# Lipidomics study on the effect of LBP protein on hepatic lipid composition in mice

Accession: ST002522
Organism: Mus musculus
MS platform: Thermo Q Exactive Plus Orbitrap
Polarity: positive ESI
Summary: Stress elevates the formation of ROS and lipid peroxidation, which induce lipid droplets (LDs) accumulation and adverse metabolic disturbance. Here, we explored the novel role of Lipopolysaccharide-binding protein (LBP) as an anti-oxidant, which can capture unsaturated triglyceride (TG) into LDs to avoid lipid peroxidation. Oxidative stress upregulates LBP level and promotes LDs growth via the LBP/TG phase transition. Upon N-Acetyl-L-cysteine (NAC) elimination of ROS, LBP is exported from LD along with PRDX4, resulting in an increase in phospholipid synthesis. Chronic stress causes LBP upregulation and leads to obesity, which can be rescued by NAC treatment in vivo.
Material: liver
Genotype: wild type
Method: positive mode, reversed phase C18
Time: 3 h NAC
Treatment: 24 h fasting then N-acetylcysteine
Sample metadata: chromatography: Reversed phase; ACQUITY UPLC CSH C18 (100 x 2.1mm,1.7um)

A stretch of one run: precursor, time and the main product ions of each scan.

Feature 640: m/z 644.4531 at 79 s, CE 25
230.2473 : 999
283.0183 : 30

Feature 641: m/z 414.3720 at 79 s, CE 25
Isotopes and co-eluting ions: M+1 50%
119.0855 : 101
414.3719 : 999

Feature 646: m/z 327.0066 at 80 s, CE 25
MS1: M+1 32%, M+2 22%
88.0219 : 232
95.0858 : 23
116.0528 : 999
228.9648 : 36
297.9671 : 50
327.0070 : 514

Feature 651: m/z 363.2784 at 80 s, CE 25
186.1274 : 80
256.2619 : 27
257.2664 : 116
300.2885 : 41
301.2917 : 344
345.3198 : 21
363.2775 : 999

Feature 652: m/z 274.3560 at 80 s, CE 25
88.0761 : 468
106.0865 : 445
256.2627 : 999

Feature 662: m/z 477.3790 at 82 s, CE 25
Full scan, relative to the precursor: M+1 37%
102.1279 : 999

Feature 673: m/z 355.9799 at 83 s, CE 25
88.0218 : 81
88.9921 : 16
88.9975 : 10
116.0529 : 364
117.0563 : 10
118.0486 : 26
174.9758 : 13
208.9637 : 56
214.1662 : 7
219.9754 : 19
220.9784 : 15
224.9763 : 26
226.9737 : 116
237.9844 : 14
238.9895 : 12
245.0600 : 8
247.0558 : 21
249.9888 : 10
268.2627 : 29
280.0366 : 24
292.0516 : 83
301.2176 : 10
301.2541 : 8
321.9922 : 17
339.3330 : 37
355.9806 : 999

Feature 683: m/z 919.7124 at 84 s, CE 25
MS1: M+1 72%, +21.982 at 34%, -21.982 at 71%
227.8643 : 210
290.8176 : 86
301.2173 : 99
354.9820 : 272
453.1704 : 81
849.4070 : 85
919.7127 : 999

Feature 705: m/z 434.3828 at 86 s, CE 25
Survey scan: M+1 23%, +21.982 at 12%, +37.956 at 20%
119.0856 : 109
120.0889 : 62
126.0219 : 6
131.0852 : 7
135.0798 : 8
148.0036 : 16
215.1798 : 7
267.2102 : 6
281.2243 : 8
284.2939 : 16
309.2198 : 13
328.3201 : 150
372.3459 : 82
416.3853 : 51
434.3833 : 999

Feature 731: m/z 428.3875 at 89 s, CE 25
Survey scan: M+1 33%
107.0926 : 14
107.1017 : 6
428.3881 : 999

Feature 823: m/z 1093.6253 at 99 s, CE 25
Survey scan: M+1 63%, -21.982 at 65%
86.0968 : 41
104.1071 : 100
184.0729 : 999
550.3278 : 41
568.3379 : 319

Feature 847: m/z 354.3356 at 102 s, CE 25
88.0758 : 6
95.0854 : 5
106.0861 : 9
336.3247 : 15
354.3352 : 999

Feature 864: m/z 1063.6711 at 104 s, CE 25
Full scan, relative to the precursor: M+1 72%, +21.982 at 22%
86.0967 : 29
104.1071 : 87
184.0729 : 999
502.3280 : 21
520.3386 : 158
544.3380 : 170
1063.6705 : 30

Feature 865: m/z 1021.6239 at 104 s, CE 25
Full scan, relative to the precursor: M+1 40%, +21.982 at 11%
86.0968 : 24
104.1072 : 71
184.0730 : 999
502.3285 : 39
520.3388 : 326
544.3382 : 53

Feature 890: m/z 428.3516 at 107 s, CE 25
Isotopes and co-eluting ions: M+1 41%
107.0831 : 13
107.0924 : 8
116.0525 : 12
166.0523 : 11
172.1150 : 17
256.1680 : 9
256.2620 : 12
364.2820 : 11
410.3409 : 29
428.3498 : 999

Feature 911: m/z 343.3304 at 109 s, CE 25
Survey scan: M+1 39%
81.0704 : 433
95.0859 : 482
105.0338 : 647
151.1476 : 336
161.9836 : 398
163.0749 : 966
209.2020 : 390
226.9935 : 829
240.2317 : 772
245.2261 : 667
263.2366 : 999
266.7735 : 371
280.2634 : 870
297.9344 : 415
298.2736 : 569
301.2232 : 932
326.3065 : 895

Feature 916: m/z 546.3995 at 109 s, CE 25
86.0969 : 34
104.1072 : 62
184.0730 : 999
185.0765 : 36
186.0776 : 24

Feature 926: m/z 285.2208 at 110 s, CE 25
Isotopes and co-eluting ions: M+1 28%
79.0545 : 43
81.0702 : 67
91.0544 : 35
93.0702 : 562
95.0858 : 140
105.0695 : 54
107.0853 : 72
109.1014 : 190
119.0855 : 80
121.1011 : 818
123.0803 : 32
123.1167 : 73
133.1009 : 57
135.1162 : 55
145.1010 : 144
147.1162 : 31
157.1009 : 54
159.1165 : 122
161.1324 : 40
169.1006 : 29
171.1158 : 65
173.1318 : 78
183.1152 : 29
185.1323 : 70
187.1476 : 49
189.1623 : 32
197.1322 : 79
199.1478 : 43
211.1484 : 101
215.1422 : 32
225.1630 : 30
227.1778 : 36
228.0495 : 42
229.1579 : 31
267.2112 : 98
285.2198 : 999

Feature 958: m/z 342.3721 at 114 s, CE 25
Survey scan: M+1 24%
227.0399 : 6
342.3722 : 999

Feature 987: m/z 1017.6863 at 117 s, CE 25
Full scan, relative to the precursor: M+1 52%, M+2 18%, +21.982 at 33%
86.0967 : 29
104.1071 : 206
184.0729 : 999
478.3281 : 56
496.3384 : 354
504.3431 : 23
522.3542 : 216
1017.6851 : 63

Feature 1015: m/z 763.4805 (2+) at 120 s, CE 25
86.0969 : 28
104.1072 : 999
105.1105 : 59
184.0724 : 54
478.3290 : 38
486.2758 : 25
496.3368 : 29
515.3105 : 75
515.8132 : 128
763.4792 : 106
926.5205 : 51
927.5139 : 43
1422.8408 : 42

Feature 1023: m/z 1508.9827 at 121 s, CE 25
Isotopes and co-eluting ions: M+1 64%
86.0968 : 68
104.1071 : 831
146.9812 : 20
459.2471 : 503
510.3550 : 50
518.3205 : 999
1013.6531 : 311
1508.9634 : 22

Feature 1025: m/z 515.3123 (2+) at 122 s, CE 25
86.0970 : 61
104.1072 : 999
105.1107 : 30
226.5737 : 34
240.0993 : 31
313.2726 : 57
449.1968 : 24
476.7682 : 21
478.2597 : 27
478.3277 : 128
479.3349 : 24
485.7743 : 124
486.2794 : 55
515.3124 : 380
534.2849 : 28
555.1815 : 25
658.2776 : 21
926.5197 : 70

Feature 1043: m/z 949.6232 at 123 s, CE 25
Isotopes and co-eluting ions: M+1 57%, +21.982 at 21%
104.1072 : 436
184.0730 : 521
478.3285 : 137
496.3386 : 999

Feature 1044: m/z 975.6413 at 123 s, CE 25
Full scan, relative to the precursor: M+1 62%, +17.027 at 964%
86.0968 : 26
104.1072 : 291
184.0731 : 999
496.3390 : 115
504.3437 : 81
522.3547 : 683

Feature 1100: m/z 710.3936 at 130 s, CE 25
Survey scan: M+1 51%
104.1072 : 238
168.0536 : 305
184.0732 : 999
197.2289 : 261
229.0281 : 473
356.9675 : 271
637.3022 : 280

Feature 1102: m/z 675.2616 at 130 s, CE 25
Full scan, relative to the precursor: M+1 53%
75.0275 : 32
95.0456 : 24
110.9489 : 27
119.0857 : 108
158.1019 : 22
184.0732 : 116
184.7890 : 26
298.1942 : 26
301.2430 : 76
675.2608 : 999

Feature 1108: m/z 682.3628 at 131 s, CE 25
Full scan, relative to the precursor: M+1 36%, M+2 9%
337.0216 : 23
393.0843 : 52
469.1116 : 27
525.1785 : 238
581.2416 : 999
581.3484 : 32
637.3046 : 806
682.3584 : 48

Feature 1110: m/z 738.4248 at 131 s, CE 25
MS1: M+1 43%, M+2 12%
102.1279 : 999

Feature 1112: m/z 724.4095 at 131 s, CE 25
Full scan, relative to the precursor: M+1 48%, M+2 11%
88.1124 : 999

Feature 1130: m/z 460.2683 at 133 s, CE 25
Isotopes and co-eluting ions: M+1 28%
104.0527 : 33
107.0852 : 20
119.0856 : 999
129.0547 : 37
133.0310 : 36
135.0803 : 260
146.9814 : 70
147.0649 : 36
150.0580 : 99
281.1384 : 60
311.2347 : 22
314.2762 : 37
415.2117 : 79

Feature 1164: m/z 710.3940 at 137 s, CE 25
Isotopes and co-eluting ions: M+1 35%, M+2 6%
95.0866 : 284
129.8336 : 282
184.0734 : 999
193.0220 : 275
198.9268 : 337
284.0493 : 303
301.2324 : 668
697.0216 : 332

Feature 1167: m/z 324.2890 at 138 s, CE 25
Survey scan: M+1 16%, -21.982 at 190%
81.0701 : 244
95.0857 : 161
109.1009 : 92
245.2267 : 87
306.2784 : 205
307.2614 : 167
324.2878 : 999

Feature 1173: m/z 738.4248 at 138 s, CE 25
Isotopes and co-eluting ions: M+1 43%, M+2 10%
102.1279 : 999

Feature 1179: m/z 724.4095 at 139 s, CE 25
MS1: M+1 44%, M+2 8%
88.1124 : 999

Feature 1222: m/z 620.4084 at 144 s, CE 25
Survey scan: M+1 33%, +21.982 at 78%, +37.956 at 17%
135.0806 : 26
184.0727 : 29
185.0978 : 999
186.1061 : 25
229.0869 : 23
576.4182 : 455
620.4083 : 110

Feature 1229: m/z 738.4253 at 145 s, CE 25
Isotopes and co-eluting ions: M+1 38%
102.1279 : 999

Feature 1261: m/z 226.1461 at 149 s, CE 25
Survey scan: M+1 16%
183.0915 : 20
211.1226 : 475
226.1459 : 999

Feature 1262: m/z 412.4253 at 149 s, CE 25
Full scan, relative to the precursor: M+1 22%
81.0702 : 12
95.0857 : 12
103.1026 : 10
104.0530 : 158
112.1119 : 14
133.0317 : 72
150.0581 : 372
226.9129 : 13
245.2250 : 13
318.2790 : 15
324.3252 : 242
338.3403 : 33
341.3514 : 60
355.3636 : 8
364.2833 : 83
376.3154 : 34
395.3985 : 285
412.4251 : 999

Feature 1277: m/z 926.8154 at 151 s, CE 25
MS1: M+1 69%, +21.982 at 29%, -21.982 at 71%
77.9220 : 302
95.0857 : 298
110.9369 : 276
122.9664 : 331
184.0729 : 431
301.2354 : 471
443.6539 : 306
490.7169 : 357
599.5059 : 471
627.5284 : 569
629.5457 : 999
